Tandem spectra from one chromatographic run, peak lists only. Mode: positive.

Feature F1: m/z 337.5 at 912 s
strong (>30%): 221.1 249.1 319.1
medium (5-30%): 301.2 305.2 320.1
weak (<5%): 188.1 207.2 222.2 320.9

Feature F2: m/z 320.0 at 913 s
strong (>30%): 119.9 172.9
medium (5-30%): 116.8 131.0
weak (<5%): 102.8

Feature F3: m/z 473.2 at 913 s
strong (>30%): 353.2 393.2
medium (5-30%): 142.8 354.2 394.3
weak (<5%): 305.2 349.1 385.2 441.3 455.4

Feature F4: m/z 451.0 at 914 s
strong (>30%): 371.2 415.0 433.2 442.5
medium (5-30%): 337.5 413.0 419.3 420.8 423.3 432.4

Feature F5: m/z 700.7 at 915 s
strong (>30%): 600.0 614.0 649.9 664.3 665.2 668.2 681.6 682.3 683.3
medium (5-30%): 643.2

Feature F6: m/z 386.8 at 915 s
strong (>30%): 185.1 235.2 253.2 271.2 306.0 348.1 351.1 368.2 369.2 377.4

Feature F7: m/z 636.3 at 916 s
strong (>30%): 273.0 492.4 517.5 541.2 594.5 603.5 604.3 605.3 618.5 636.1

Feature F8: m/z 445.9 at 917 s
strong (>30%): 409.0 414.3 427.2 428.2 436.2 436.8
medium (5-30%): 311.0 329.3 412.2 431.4

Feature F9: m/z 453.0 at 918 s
strong (>30%): 300.0 371.2 372.2 373.2 421.2 434.3 435.1
medium (5-30%): 200.0 298.8 350.0

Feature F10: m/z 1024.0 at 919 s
strong (>30%): 627.2 689.1 771.0 773.1 844.3 849.2 979.3 992.3 1005.3 1006.5

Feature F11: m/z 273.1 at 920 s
strong (>30%): 199.0 255.1
medium (5-30%): 159.0 171.1 185.0 210.9 213.0 215.1 227.1 237.2

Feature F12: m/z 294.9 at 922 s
strong (>30%): 262.8 276.9
medium (5-30%): 230.9 244.9
weak (<5%): 158.8 195.0 270.7 278.4 286.4 288.8

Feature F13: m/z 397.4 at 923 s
strong (>30%): 365.3 379.1 380.2
medium (5-30%): 186.1 259.1 323.1 329.5 354.3 361.4 383.0

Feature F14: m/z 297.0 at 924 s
strong (>30%): 264.9 278.8
medium (5-30%): 269.0 285.7 286.7 287.7
weak (<5%): 227.9 233.0 238.0 246.8

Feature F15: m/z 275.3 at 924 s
strong (>30%): 173.0 239.1 257.1
medium (5-30%): 104.8 159.1 183.0 187.0 201.0 215.0 229.0

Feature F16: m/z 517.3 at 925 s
strong (>30%): 397.3 437.3
medium (5-30%): 239.0 398.2 438.3
weak (<5%): 349.3 413.3 429.2 485.1 499.3

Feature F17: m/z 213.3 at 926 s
strong (>30%): 180.9 195.0
medium (5-30%): 148.9 158.8 171.0 177.0 185.0
weak (<5%): 136.8 156.6 157.3

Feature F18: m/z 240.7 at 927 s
strong (>30%): 94.8 109.0 170.1 182.8 184.0 223.1
medium (5-30%): 80.8 110.0 133.0 197.0

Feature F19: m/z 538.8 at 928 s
strong (>30%): 403.1 459.4
medium (5-30%): 384.1 399.2 453.2 502.2 511.2 520.2 521.1 526.2

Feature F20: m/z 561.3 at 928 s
strong (>30%): 441.3 481.3
medium (5-30%): 442.3 482.3 529.0 543.0
weak (<5%): 239.2 457.3 525.2 542.0

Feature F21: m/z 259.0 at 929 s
strong (>30%): 124.9 147.2 153.0 175.2 213.2 231.2 241.1 243.1
medium (5-30%): 216.3 242.2

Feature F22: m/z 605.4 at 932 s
strong (>30%): 485.3
medium (5-30%): 486.3 525.3 526.3
weak (<5%): 239.0 265.1 309.2 501.3 515.1 533.3

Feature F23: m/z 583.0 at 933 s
strong (>30%): 403.0 503.4 565.1
medium (5-30%): 387.2 468.8 493.1 522.4 547.0 554.0 564.2

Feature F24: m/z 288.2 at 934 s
strong (>30%): 105.8 227.1
medium (5-30%): 87.8 270.1

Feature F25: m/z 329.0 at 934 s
strong (>30%): 275.1 293.1 300.5 311.1
medium (5-30%): 239.2 252.6 257.2 268.4 283.3 320.0

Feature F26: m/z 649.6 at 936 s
strong (>30%): 529.3
medium (5-30%): 530.4 569.3
weak (<5%): 239.0 265.2 309.2 485.3 545.4 561.2 570.4

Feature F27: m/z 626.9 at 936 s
strong (>30%): 526.0 527.2 547.3 583.4 591.1 595.2 598.5 608.4 609.3
medium (5-30%): 581.7

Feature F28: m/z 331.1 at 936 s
strong (>30%): 293.1 299.1 313.1
medium (5-30%): 239.1 252.7 273.1 275.0 295.0 322.2 330.9

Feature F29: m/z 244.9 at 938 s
strong (>30%): 171.1 175.2 189.0 199.2 203.3 213.0 218.3 227.1 230.1 236.0

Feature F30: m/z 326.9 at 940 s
strong (>30%): 176.9 227.0 228.4 233.1 245.0 250.7 270.1 271.0 291.1 309.1

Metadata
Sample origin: Hyalidium penicilliforme
MS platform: LTQ Advantage Max spectrometer
This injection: method: LTQ Advantage Max
Study: Cyanobacteria, Hyalidium penicilliforme
